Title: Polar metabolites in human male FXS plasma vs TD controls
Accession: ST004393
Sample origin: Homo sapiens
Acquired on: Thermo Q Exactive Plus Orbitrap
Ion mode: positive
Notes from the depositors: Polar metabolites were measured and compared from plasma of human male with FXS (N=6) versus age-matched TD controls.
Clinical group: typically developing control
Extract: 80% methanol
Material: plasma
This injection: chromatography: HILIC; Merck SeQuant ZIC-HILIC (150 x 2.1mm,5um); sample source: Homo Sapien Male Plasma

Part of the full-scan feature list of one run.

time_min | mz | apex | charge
5.39 | 220.040 | 6.2e4 | -
5.39 | 177.095 | 5.4e4 | -
5.39 | 170.117 | 4.1e4 | -
5.42 | 76.073 | 1.5e5 | -
5.42 | 144.109 | 1.4e5 | -
5.42 | 245.149 | 1.2e5 | -
5.42 | 134.106 | 1.2e5 | -
5.42 | 180.088 | 1.1e5 | -
5.42 | 103.087 | 6.6e4 | -
5.42 | 204.178 | 6.0e4 | -
5.44 | 208.133 | 8.9e4 | -
5.44 | 174.097 | 8.7e4 | -
5.44 | 333.168 | 8.1e4 | -
5.44 | 166.134 | 7.7e4 | -
5.44 | 196.133 | 7.3e4 | -
5.44 | 200.035 | 6.0e4 | -
5.46 | 208.108 | 9.1e4 | -
5.46 | 269.100 | 9.0e4 | -
5.46 | 134.117 | 7.1e4 | -
5.46 | 178.072 | 7.0e4 | -
5.46 | 252.047 | 6.8e4 | -
5.49 | 204.086 | 1.1e5 | -
5.49 | 321.217 | 7.7e4 | -
5.49 | 128.090 | 6.9e4 | -
5.51 | 161.092 | 2.1e5 | -
5.51 | 179.064 | 1.7e5 | -
5.51 | 162.076 | 1.1e5 | -
5.51 | 77.073 | 1.1e5 | -
5.51 | 360.179 | 9.9e4 | -
5.51 | 227.113 | 8.8e4 | -
5.51 | 125.038 | 7.7e4 | -
5.51 | 215.157 | 6.4e4 | -
5.54 | 97.076 | 5.0e5 | -
5.54 | 134.081 | 2.5e5 | -
5.54 | 213.123 | 2.3e5 | -
5.54 | 142.106 | 9.6e4 | -
5.54 | 184.144 | 7.9e4 | -
5.54 | 158.165 | 7.4e4 | -
5.54 | 118.134 | 6.4e4 | -
5.56 | 112.051 | 4.6e5 | -
5.56 | 198.087 | 2.3e5 | -
5.56 | 197.128 | 1.2e5 | -
5.56 | 181.072 | 8.5e4 | -
5.58 | 179.005 | 1.8e5 | -
5.58 | 428.275 | 1.6e5 | -
5.58 | 168.149 | 1.3e5 | -
5.58 | 178.118 | 1.2e5 | -
5.58 | 283.069 | 1.0e5 | -
5.58 | 126.091 | 8.5e4 | -
5.61 | 82.066 | 1.9e5 | -
5.61 | 124.076 | 1.3e5 | -
5.61 | 222.116 | 1.1e5 | -
5.61 | 213.094 | 1.0e5 | -
5.63 | 176.066 | 3.1e5 | -
5.63 | 130.050 | 1.9e5 | -
5.63 | 316.189 | 1.2e5 | -
5.65 | 321.201 | 3.8e5 | -
5.68 | 127.073 | 3.7e5 | -
5.68 | 223.165 | 2.7e5 | -
5.68 | 221.186 | 2.6e5 | -
5.68 | 175.071 | 2.1e5 | -
5.68 | 156.076 | 1.6e5 | -
5.68 | 155.045 | 1.6e5 | -
5.68 | 106.099 | 8.1e4 | -
5.68 | 241.101 | 7.9e4 | -
5.70 | 157.133 | 2.1e5 | -
5.70 | 303.191 | 1.4e5 | -
5.73 | 236.072 | 1.7e5 | -
5.73 | 90.055 | 1.2e5 | -
5.75 | 138.049 | 4.0e5 | -
5.75 | 176.139 | 2.8e5 | -
5.75 | 277.061 | 2.4e5 | -
5.75 | 109.063 | 2.0e5 | -
5.75 | 247.092 | 1.7e5 | -
5.75 | 222.112 | 1.7e5 | -
5.75 | 168.065 | 1.5e5 | -
5.75 | 160.076 | 1.4e5 | -
5.75 | 169.072 | 1.4e5 | -
5.75 | 87.027 | 1.2e5 | -
5.77 | 227.079 | 4.2e5 | -
5.77 | 295.201 | 4.1e5 | -
5.77 | 102.055 | 3.8e5 | -
5.77 | 288.191 | 2.5e5 | -
5.77 | 107.061 | 1.4e5 | -
5.77 | 128.090 | 1.2e5 | -
5.77 | 143.118 | 1.1e5 | -
5.80 | 132.081 | 5.0e5 | -
5.80 | 284.196 | 1.2e5 | -
5.82 | 170.060 | 2.5e5 | -
5.82 | 212.118 | 1.9e5 | -
5.82 | 177.134 | 1.5e5 | -
5.82 | 183.092 | 1.3e5 | -
5.82 | 316.189 | 1.2e5 | -
5.82 | 383.217 | 8.0e4 | -
5.84 | 339.373 | 2.5e5 | -
5.84 | 168.149 | 1.6e5 | -
5.84 | 174.124 | 9.9e4 | -
5.84 | 368.424 | 9.6e4 | -
5.84 | 189.087 | 8.1e4 | -
5.87 | 126.066 | 1.9e5 | -
5.87 | 194.092 | 1.5e5 | -
5.87 | 284.070 | 7.9e4 | -
5.87 | 127.058 | 6.1e4 | -
5.89 | 187.144 | 1.8e5 | -
5.89 | 146.129 | 6.6e4 | -
5.91 | 318.191 | 1.7e5 | -
5.91 | 108.081 | 7.4e4 | -
5.91 | 163.144 | 6.3e4 | -
5.94 | 269.128 | 9.3e4 | -
5.94 | 170.081 | 9.3e4 | -
5.94 | 302.121 | 8.7e4 | -
5.94 | 182.081 | 6.0e4 | -
5.96 | 176.128 | 8.9e4 | -
5.96 | 245.149 | 7.3e4 | -
5.99 | 100.051 | 3.0e5 | -
5.99 | 280.139 | 2.6e5 | -
5.99 | 121.040 | 1.1e5 | -
5.99 | 167.093 | 8.7e4 | -
6.01 | 146.165 | 4.8e5 | -
6.01 | 155.154 | 2.2e5 | -
6.01 | 89.108 | 2.0e5 | -
6.01 | 137.046 | 1.6e5 | -
6.01 | 101.071 | 1.4e5 | -
6.01 | 218.138 | 1.2e5 | -
6.01 | 71.061 | 1.2e5 | -
6.01 | 258.108 | 9.9e4 | -
6.01 | 220.133 | 7.2e4 | -
6.01 | 200.139 | 7.0e4 | -
6.01 | 116.082 | 6.4e4 | -
6.01 | 257.258 | 6.2e4 | -
6.01 | 117.066 | 6.2e4 | -
6.01 | 185.165 | 4.9e4 | -
6.03 | 119.016 | 4.8e5 | -
6.03 | 169.076 | 2.9e5 | -
6.03 | 174.112 | 2.4e5 | -
6.03 | 159.149 | 1.5e5 | -
6.03 | 204.087 | 1.4e5 | -
6.03 | 186.076 | 8.1e4 | -
6.03 | 173.071 | 6.9e4 | -
6.03 | 185.071 | 6.4e4 | -
6.03 | 180.129 | 4.9e4 | -
6.06 | 263.123 | 3.0e5 | -
6.06 | 178.086 | 2.9e5 | -
6.06 | 161.128 | 2.5e5 | -
6.06 | 365.105 | 1.1e5 | -
6.06 | 197.092 | 1.0e5 | -
6.06 | 96.064 | 9.3e4 | -
6.06 | 170.065 | 8.4e4 | -
6.06 | 175.108 | 8.2e4 | -
6.06 | 140.126 | 6.4e4 | -
6.06 | 296.045 | 6.3e4 | -
6.06 | 136.043 | 6.2e4 | -
6.06 | 178.072 | 5.8e4 | -
6.06 | 203.081 | 5.5e4 | -
6.06 | 172.169 | 4.8e4 | -
6.08 | 130.061 | 4.0e5 | -
6.08 | 159.076 | 1.5e5 | -
6.08 | 149.082 | 7.1e4 | -
6.08 | 164.128 | 6.2e4 | -
6.08 | 207.017 | 6.1e4 | -
6.11 | 111.055 | 4.0e5 | -
6.11 | 113.071 | 3.1e5 | -
6.11 | 155.118 | 1.6e5 | -
6.11 | 228.071 | 9.7e4 | -
6.11 | 190.050 | 9.6e4 | -
6.11 | 169.133 | 8.2e4 | -
6.11 | 240.142 | 7.3e4 | -
6.11 | 189.113 | 7.3e4 | -
6.11 | 199.086 | 7.0e4 | -
6.11 | 119.049 | 6.9e4 | -
6.11 | 147.149 | 6.4e4 | -
6.11 | 228.134 | 5.9e4 | -
6.11 | 284.331 | 5.3e4 | -
6.11 | 177.066 | 4.7e4 | -
6.11 | 236.035 | 4.6e4 | -
6.13 | 186.124 | 4.4e5 | -
6.13 | 150.077 | 4.2e5 | -
6.13 | 154.053 | 1.1e5 | -
6.13 | 249.102 | 7.6e4 | -
6.13 | 216.066 | 7.4e4 | -
6.13 | 200.237 | 6.9e4 | -
6.13 | 106.099 | 6.3e4 | -
6.13 | 249.144 | 5.8e4 | -
6.13 | 161.096 | 5.6e4 | -
6.13 | 134.071 | 4.8e4 | -
6.15 | 144.113 | 4.0e5 | -
6.15 | 247.078 | 1.2e5 | -
6.15 | 186.087 | 7.3e4 | -
6.15 | 119.085 | 7.3e4 | -
6.15 | 248.169 | 7.2e4 | -
6.15 | 146.137 | 6.4e4 | -
6.15 | 155.137 | 5.4e4 | -
6.18 | 267.058 | 1.7e5 | -
6.18 | 170.117 | 1.4e5 | -
6.18 | 133.076 | 9.1e4 | -
6.18 | 246.094 | 9.1e4 | -
6.18 | 209.092 | 8.6e4 | -
6.18 | 295.128 | 8.3e4 | -
6.18 | 137.107 | 7.7e4 | -
6.18 | 220.118 | 6.8e4 | -
6.18 | 105.106 | 6.1e4 | -
6.20 | 261.144 | 1.5e5 | -
6.20 | 204.134 | 1.4e5 | -
6.20 | 244.049 | 1.2e5 | -
6.20 | 188.092 | 8.8e4 | -
6.20 | 105.099 | 6.4e4 | -
6.20 | 143.039 | 5.7e4 | -
6.23 | 343.168 | 2.8e5 | -
6.23 | 128.954 | 1.7e5 | -
6.23 | 182.048 | 1.7e5 | -
6.23 | 172.144 | 8.5e4 | -
6.23 | 176.139 | 6.7e4 | -
6.23 | 259.190 | 6.1e4 | -
6.23 | 215.102 | 4.8e4 | -
6.23 | 177.095 | 4.7e4 | -
6.25 | 157.170 | 7.6e4 | -
6.25 | 210.133 | 6.0e4 | -
6.27 | 316.175 | 1.1e5 | -
6.27 | 104.067 | 1.1e5 | -
6.27 | 106.053 | 5.7e4 | -
6.27 | 257.148 | 4.5e4 | -
6.30 | 146.117 | 4.0e5 | -
6.30 | 74.024 | 2.1e5 | -
6.30 | 123.092 | 2.0e5 | -
6.30 | 137.082 | 1.1e5 | -
6.30 | 104.074 | 1.1e5 | -
6.30 | 89.072 | 6.6e4 | -
6.30 | 88.079 | 6.4e4 | -
6.30 | 178.097 | 5.8e4 | -
6.32 | 219.134 | 2.9e5 | -
6.32 | 175.144 | 1.6e5 | -
6.32 | 144.927 | 7.1e4 | -
6.32 | 215.139 | 6.7e4 | -
6.34 | 178.107 | 2.1e5 | -
6.34 | 161.092 | 6.3e4 | -
6.37 | 214.099 | 1.4e5 | -
6.37 | 170.083 | 1.2e5 | -
6.37 | 149.100 | 8.1e4 | -
6.37 | 333.168 | 7.6e4 | -
6.37 | 111.044 | 6.7e4 | -
6.37 | 282.202 | 5.7e4 | -
6.39 | 118.082 | 4.8e5 | -
6.39 | 97.076 | 4.3e5 | -
6.39 | 127.050 | 3.4e5 | -
6.39 | 80.050 | 2.5e5 | -
6.39 | 198.079 | 2.1e5 | -
6.39 | 118.092 | 2.0e5 | -
6.39 | 182.129 | 2.0e5 | -
6.39 | 257.074 | 1.8e5 | -
6.39 | 209.149 | 1.0e5 | -
6.39 | 224.139 | 9.8e4 | -
6.39 | 122.096 | 9.1e4 | -
6.39 | 173.092 | 9.1e4 | -
6.39 | 142.106 | 8.9e4 | -
6.39 | 246.181 | 8.2e4 | -
6.39 | 182.084 | 8.0e4 | -
6.39 | 221.074 | 7.6e4 | -
6.39 | 203.102 | 7.3e4 | -
6.39 | 313.176 | 7.1e4 | -
6.39 | 228.134 | 6.9e4 | -
6.39 | 310.114 | 6.8e4 | -
6.39 | 220.040 | 6.6e4 | -
6.39 | 212.212 | 5.7e4 | -
6.39 | 96.068 | 5.3e4 | -
6.42 | 250.093 | 4.5e5 | -
6.42 | 160.133 | 3.0e5 | -
6.42 | 145.097 | 2.2e5 | -
6.42 | 201.123 | 2.1e5 | -
6.42 | 196.063 | 2.0e5 | -
6.42 | 162.076 | 1.8e5 | -
6.42 | 191.186 | 1.6e5 | -
6.42 | 197.128 | 1.5e5 | -
6.42 | 230.150 | 1.5e5 | -
6.42 | 136.021 | 1.4e5 | -
6.42 | 520.508 | 1.3e5 | -
6.42 | 212.084 | 1.2e5 | -
6.42 | 180.113 | 1.1e5 | -
6.42 | 190.097 | 1.1e5 | -
6.42 | 301.111 | 9.7e4 | -
6.42 | 248.233 | 9.5e4 | -
6.42 | 381.079 | 8.5e4 | -
6.42 | 216.084 | 8.3e4 | -
6.42 | 320.143 | 7.6e4 | -
6.42 | 146.137 | 7.0e4 | -
6.42 | 87.056 | 7.0e4 | -
6.42 | 125.084 | 6.5e4 | -
6.44 | 244.079 | 2.3e5 | -
6.44 | 238.086 | 2.0e5 | -
6.44 | 314.138 | 1.9e5 | -
6.44 | 73.078 | 1.4e5 | -
6.44 | 786.599 | 1.2e5 | 1
6.44 | 152.082 | 1.2e5 | -
6.44 | 212.105 | 1.1e5 | -
6.44 | 759.571 | 9.0e4 | -
6.44 | 163.144 | 8.1e4 | -
6.44 | 223.107 | 7.9e4 | -
6.44 | 225.123 | 7.5e4 | -
6.44 | 75.056 | 5.9e4 | -
6.46 | 76.095 | 4.8e5 | -
6.46 | 72.084 | 1.7e5 | -
6.46 | 160.108 | 1.6e5 | -
6.46 | 199.108 | 1.3e5 | -
6.46 | 222.116 | 1.3e5 | -
6.46 | 760.582 | 9.6e4 | -
6.46 | 336.120 | 9.3e4 | -
6.46 | 222.108 | 9.3e4 | -
6.49 | 119.084 | 2.5e5 | -
6.49 | 118.100 | 1.2e5 | -
6.49 | 200.058 | 1.0e5 | -
6.49 | 703.574 | 9.6e4 | -
6.49 | 72.045 | 8.8e4 | -
6.49 | 163.112 | 7.0e4 | -
6.49 | 177.123 | 6.8e4 | -
6.49 | 177.095 | 5.6e4 | -
6.51 | 100.076 | 3.4e5 | -
6.51 | 147.047 | 2.5e5 | -
6.51 | 131.082 | 1.5e5 | -
6.51 | 150.112 | 1.0e5 | -
6.51 | 213.094 | 9.1e4 | -
6.51 | 234.123 | 7.6e4 | -
6.54 | 304.175 | 1.6e5 | -
6.54 | 82.066 | 1.2e5 | -
6.54 | 103.123 | 1.0e5 | -
6.54 | 218.048 | 9.0e4 | -
6.54 | 202.108 | 6.8e4 | -
6.54 | 137.107 | 6.4e4 | -
6.54 | 147.076 | 6.3e4 | -
6.56 | 158.129 | 3.8e5 | -
6.56 | 208.144 | 2.8e5 | -
6.56 | 192.113 | 1.7e5 | -
6.56 | 198.123 | 1.7e5 | -
6.56 | 164.074 | 1.5e5 | -
6.56 | 183.079 | 1.1e5 | -
6.56 | 226.107 | 1.1e5 | -
6.56 | 156.149 | 9.3e4 | -
6.56 | 220.118 | 9.1e4 | -
6.56 | 149.082 | 8.1e4 | -
6.56 | 146.129 | 7.0e4 | -
6.56 | 259.190 | 4.9e4 | -
6.58 | 142.097 | 2.7e5 | -
6.58 | 183.113 | 1.4e5 | -
6.58 | 163.098 | 1.1e5 | -
6.58 | 405.199 | 7.4e4 | -
6.58 | 158.165 | 6.9e4 | -
6.61 | 191.102 | 2.6e5 | -
6.61 | 148.116 | 2.2e5 | -
6.61 | 138.091 | 1.3e5 | -
6.61 | 315.017 | 1.1e5 | -
6.61 | 106.099 | 9.9e4 | -
6.61 | 215.102 | 6.4e4 | -
6.61 | 215.094 | 6.0e4 | -
6.61 | 172.144 | 5.1e4 | -
6.63 | 311.021 | 3.4e5 | -
6.63 | 313.018 | 2.7e5 | -
6.63 | 182.165 | 1.5e5 | -
6.65 | 150.077 | 4.0e5 | -
6.65 | 268.186 | 1.8e5 | -
6.65 | 225.144 | 1.5e5 | -
6.65 | 180.088 | 1.3e5 | -
6.65 | 170.064 | 8.9e4 | -
6.65 | 215.139 | 7.2e4 | -
6.65 | 248.170 | 6.9e4 | -
6.68 | 160.034 | 4.5e5 | -
6.68 | 194.048 | 3.4e5 | -
6.68 | 327.158 | 1.9e5 | -
6.68 | 192.123 | 1.8e5 | -
6.68 | 142.086 | 1.3e5 | -
6.68 | 269.100 | 8.4e4 | -
6.68 | 220.133 | 8.1e4 | -
6.68 | 452.880 | 7.9e4 | -
6.68 | 157.045 | 7.3e4 | -
6.68 | 216.113 | 7.0e4 | -
6.70 | 176.128 | 5.1e5 | -
6.70 | 120.084 | 2.7e5 | -
6.70 | 98.060 | 2.4e5 | -
6.70 | 283.132 | 2.3e5 | -
6.70 | 182.092 | 1.4e5 | -
6.70 | 197.092 | 1.2e5 | -
6.70 | 278.247 | 9.7e4 | -
6.70 | 249.144 | 8.0e4 | -
6.73 | 255.155 | 2.6e5 | -
6.73 | 181.097 | 2.2e5 | -
6.73 | 165.102 | 1.9e5 | -
6.73 | 231.134 | 1.9e5 | -
6.73 | 168.113 | 1.7e5 | -
6.73 | 176.118 | 1.5e5 | -
6.73 | 198.112 | 1.4e5 | -
6.73 | 247.106 | 1.3e5 | -
6.73 | 130.097 | 1.2e5 | -
6.73 | 71.062 | 8.1e4 | -
6.73 | 312.212 | 6.7e4 | -
6.75 | 180.102 | 3.8e5 | -
6.75 | 116.110 | 3.1e5 | -
6.75 | 232.040 | 3.1e5 | -
6.75 | 219.134 | 2.7e5 | -
6.75 | 170.129 | 2.6e5 | -
6.75 | 151.086 | 2.1e5 | -
6.75 | 193.097 | 1.6e5 | -
6.75 | 171.075 | 1.5e5 | -
6.75 | 185.128 | 1.5e5 | -
